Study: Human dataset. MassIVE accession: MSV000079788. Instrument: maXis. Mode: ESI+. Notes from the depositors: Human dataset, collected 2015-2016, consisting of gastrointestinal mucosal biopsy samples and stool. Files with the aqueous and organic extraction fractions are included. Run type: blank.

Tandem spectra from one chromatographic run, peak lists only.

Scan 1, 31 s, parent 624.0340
477.9883 [6]
540.0051 [12]
558.0132 [4]
622.0294 [100]

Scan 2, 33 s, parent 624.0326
477.9881 [6]
540.0048 [14]
558.0144 [4]
622.0285 [100]

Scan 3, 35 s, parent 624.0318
477.9880 [6]
540.0049 [12]
622.0285 [100]

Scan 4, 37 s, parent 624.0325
477.9880 [6]
540.0048 [12]
558.0154 [4]
622.0287 [100]

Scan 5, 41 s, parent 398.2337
113.9600 [15]
115.9604 [100]
117.9614 [17]
125.9878 [19]
131.9758 [11]
133.9697 [16]
141.9574 [11]
149.9853 [10]
171.0481 [10]
187.0023 [11]
206.0174 [10]
210.1435 [12]
212.9189 [19]
220.8605 [41]
221.9432 [10]
228.8856 [15]
229.9201 [13]
236.9205 [10]
238.8713 [39]
245.9382 [15]
247.9329 [29]
256.8826 [34]
274.9796 [11]
308.1304 [10]
308.9893 [10]
311.9439 [19]
312.9363 [10]
316.9806 [24]
333.9458 [12]
334.0160 [11]
335.1729 [11]
352.0007 [10]
355.9496 [19]
374.9744 [14]
391.9778 [16]
393.9678 [20]

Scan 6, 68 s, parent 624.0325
477.9873 [5]
540.0044 [12]
622.0289 [100]

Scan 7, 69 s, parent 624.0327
477.9881 [5]
540.0046 [13]
558.0146 [4]
622.0287 [100]

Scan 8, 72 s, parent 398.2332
107.0876 [18]
113.9628 [18]
115.9601 [100]
116.9643 [15]
117.9624 [21]
126.9670 [16]
128.9683 [11]
133.9696 [30]
136.9507 [11]
157.9695 [10]
175.9811 [11]
185.0096 [13]
188.9590 [10]
220.8614 [22]
220.9700 [10]
229.9222 [19]
238.8742 [22]
241.9803 [12]
247.9284 [23]
256.8845 [23]
265.9391 [15]
267.9360 [18]
276.9609 [11]
288.9737 [12]
289.9355 [32]
297.2542 [11]
311.9481 [17]
314.2070 [11]
315.9924 [11]
335.1627 [10]
353.9579 [13]
355.3292 [13]
373.9573 [15]
375.2320 [11]

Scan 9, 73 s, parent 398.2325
113.9642 [20]
115.9597 [100]
117.9597 [18]
123.9928 [16]
125.9923 [23]
131.9774 [14]
135.0498 [14]
145.9353 [18]
157.9689 [14]
170.9649 [14]
172.9861 [27]
175.0041 [17]
176.8725 [31]
197.0610 [14]
206.9427 [13]
210.8766 [15]
220.8634 [29]
229.9164 [14]
238.8759 [47]
245.9335 [18]
247.9351 [17]
266.9045 [13]
286.9656 [13]
289.9478 [20]
295.9789 [23]
296.9663 [16]
316.9789 [22]
329.9511 [15]
331.9557 [24]
333.9469 [22]
337.1777 [15]
350.0022 [14]
351.9695 [14]
373.9628 [18]
376.0284 [14]
393.9646 [14]

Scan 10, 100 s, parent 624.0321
477.9880 [6]
540.0048 [13]
558.0131 [5]
622.0290 [100]

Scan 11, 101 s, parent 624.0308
477.9869 [6]
540.0050 [14]
558.0141 [5]
622.0283 [100]

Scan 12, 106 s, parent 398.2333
99.1343 [11]
100.9515 [12]
114.0937 [11]
115.9590 [100]
118.9449 [11]
125.9655 [12]
131.9802 [12]
132.8813 [19]
176.8722 [23]
185.0203 [11]
187.0048 [11]
205.9717 [11]
210.8789 [13]
212.9159 [14]
218.8682 [13]
220.8640 [52]
238.8759 [15]
243.9371 [18]
247.9383 [25]
256.8844 [14]
269.9159 [12]
271.9980 [11]
275.0685 [13]
288.9463 [15]
311.9570 [15]
335.1685 [18]
336.1774 [18]
337.1765 [13]
337.9841 [12]
354.6625 [11]
355.9585 [11]
373.9694 [13]
374.9531 [17]
388.0687 [11]
393.9702 [15]
395.9712 [16]

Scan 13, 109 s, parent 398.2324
113.9668 [10]
115.9600 [100]
116.9704 [14]
117.9582 [17]
155.9939 [10]
159.9706 [13]
177.0162 [10]
184.1183 [11]
190.8741 [13]
192.8690 [13]
203.7751 [11]
208.9224 [12]
220.8639 [32]
221.8685 [15]
224.8518 [10]
229.9277 [11]
232.9244 [10]
238.8716 [26]
247.9331 [31]
256.8820 [10]
268.9413 [12]
270.0018 [14]
270.9498 [10]
274.9762 [12]
277.9666 [10]
283.1239 [10]
294.9384 [15]
296.9673 [10]
316.9895 [17]
334.9974 [10]
337.2095 [10]
353.9544 [14]
355.9452 [16]
388.0999 [10]
393.9699 [17]
395.9630 [16]

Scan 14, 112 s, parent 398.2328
98.9621 [11]
115.9593 [100]
117.9565 [11]
176.8689 [13]
193.0687 [12]
207.9562 [10]
220.8605 [18]
232.9504 [9]
238.8726 [25]
240.8837 [10]
245.9310 [14]
247.9331 [27]
256.8808 [29]
269.9513 [10]
273.9486 [10]
274.9278 [11]
275.9262 [9]
278.8197 [10]
288.9742 [9]
294.9282 [11]
296.9457 [9]
308.9752 [10]
311.9506 [10]
316.9425 [10]
316.9824 [14]
317.3187 [11]
318.9389 [10]
331.9509 [15]
336.9488 [10]
351.9596 [10]
353.9543 [14]
355.9473 [12]
373.9684 [12]

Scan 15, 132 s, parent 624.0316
477.9879 [5]
540.0052 [12]
622.0290 [100]

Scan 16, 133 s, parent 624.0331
477.9871 [5]
540.0052 [10]
622.0283 [100]

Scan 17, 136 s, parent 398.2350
65.0497 [13]
100.0706 [13]
102.9908 [14]
113.9632 [19]
115.9604 [100]
125.0000 [14]
133.9694 [20]
157.9714 [11]
165.0398 [13]
168.0067 [12]
175.0041 [12]
220.8605 [13]
225.9261 [12]
229.9190 [18]
238.8845 [13]
245.9294 [17]
267.9396 [20]
271.9319 [13]
273.8796 [12]
275.8914 [15]
277.9778 [13]
290.1582 [12]
313.2009 [17]
326.9823 [12]
327.9559 [17]
331.9476 [18]
335.1686 [16]
336.9869 [12]
350.9362 [12]
352.9350 [14]
373.9567 [14]
374.9695 [12]
393.9687 [20]
394.9595 [14]
395.9661 [14]

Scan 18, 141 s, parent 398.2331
110.1160 [9]
111.9698 [9]
115.9594 [100]
116.9845 [11]
117.9669 [8]
126.9548 [8]
131.9755 [21]
131.9919 [9]
133.9700 [23]
157.9727 [8]
176.8736 [14]
194.8798 [10]
220.8614 [13]
227.9278 [13]
238.8739 [16]
243.9340 [13]
250.9844 [9]
256.9545 [8]
264.8010 [9]
271.9240 [10]
285.9579 [9]
311.9438 [10]
312.9651 [9]
316.9348 [8]
316.9812 [11]
318.9780 [8]
319.8626 [8]
331.9494 [12]
331.9808 [8]
333.9516 [11]
333.9988 [8]
371.9496 [8]
373.9569 [20]
373.9674 [12]
391.9903 [10]

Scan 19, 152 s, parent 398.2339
113.9621 [13]
115.9607 [100]
117.9614 [18]
133.9690 [12]
143.9992 [9]
152.9724 [10]
154.8936 [11]
159.0125 [10]
167.8963 [10]
168.0017 [10]
172.9590 [9]
175.8862 [14]
186.9682 [10]
204.9716 [17]
210.9193 [11]
220.8592 [30]
221.9031 [10]
229.9170 [14]
247.9304 [11]
253.9428 [11]
256.8829 [19]
256.9100 [10]
270.9892 [9]
272.9211 [11]
282.9765 [10]
291.9625 [9]
295.9690 [11]
307.7990 [9]
310.9399 [10]
315.9818 [11]
337.8074 [11]
347.0002 [10]
353.9507 [12]
373.9629 [15]
375.9604 [21]
393.9614 [16]

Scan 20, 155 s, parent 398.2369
113.9623 [14]
115.9595 [100]
123.9989 [17]
125.9968 [13]
133.9696 [30]
143.0751 [13]
159.9665 [22]
177.9834 [14]
194.0312 [13]
204.8919 [19]
208.9832 [13]
220.8608 [31]
229.8913 [13]
229.9207 [19]
238.8731 [24]
245.9386 [17]
247.9324 [34]
247.9824 [14]
250.9141 [12]
255.7961 [15]
256.8830 [19]
258.8828 [17]
274.9316 [13]
281.8218 [14]
295.9730 [26]
303.8570 [14]
311.9468 [18]
313.9550 [16]
314.8440 [17]
314.9403 [13]
316.9810 [14]
317.9814 [22]
331.9508 [19]
338.9849 [15]
351.9555 [21]
393.9690 [18]

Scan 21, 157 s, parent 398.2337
60.9357 [12]
89.9486 [15]
101.0004 [11]
115.9601 [100]
126.9711 [11]
133.9696 [20]
134.9019 [12]
136.9506 [14]
141.9527 [11]
176.8788 [11]
182.0661 [12]
198.9153 [16]
206.9055 [12]
213.0224 [12]
220.8627 [29]
227.9240 [16]
238.8711 [26]
246.9869 [11]
248.0193 [11]
256.8820 [15]
267.8048 [14]
269.9365 [20]
269.9847 [12]
277.9641 [14]
295.9880 [11]
298.9599 [11]
305.9498 [11]
313.3301 [12]
324.7553 [12]
331.9507 [13]
333.9487 [16]
334.9290 [11]
334.9975 [12]
355.9516 [14]
373.9633 [29]
375.9594 [15]

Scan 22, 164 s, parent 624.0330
477.9885 [7]
540.0056 [13]
558.0140 [5]
622.0292 [100]

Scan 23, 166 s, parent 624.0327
393.9686 [4]
477.9882 [6]
540.0049 [16]
558.0151 [5]
622.0288 [100]

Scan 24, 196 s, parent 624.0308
477.9875 [6]
540.0045 [12]
558.0155 [4]
622.0287 [100]

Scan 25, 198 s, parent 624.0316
477.9879 [6]
540.0051 [13]
558.0155 [5]
622.0283 [100]

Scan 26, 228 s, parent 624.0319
477.9879 [4]
540.0046 [12]
558.0159 [4]
622.0286 [100]

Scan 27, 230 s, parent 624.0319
477.9877 [5]
540.0044 [12]
558.0160 [4]
622.0287 [100]

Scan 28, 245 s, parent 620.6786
125.9916 [7]
247.9346 [5]
269.9369 [8]
287.9467 [5]
289.9432 [9]
290.9261 [6]
291.9381 [5]
309.9492 [5]
311.9439 [5]
329.9569 [5]
331.9528 [14]
333.9492 [7]
351.9580 [11]
353.9544 [6]
373.9611 [8]
391.9730 [6]
393.9694 [27]
411.9822 [4]
413.9763 [19]
415.9707 [15]
416.9594 [6]
455.9866 [26]
457.9799 [7]
475.9922 [29]
477.9887 [44]
478.9855 [6]
540.0052 [100]
541.0060 [14]
558.0140 [38]
559.0192 [6]

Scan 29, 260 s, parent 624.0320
477.9879 [5]
540.0040 [13]
558.0143 [4]
622.0289 [100]

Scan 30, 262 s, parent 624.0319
477.9875 [5]
540.0042 [12]
558.0143 [5]
622.0288 [100]
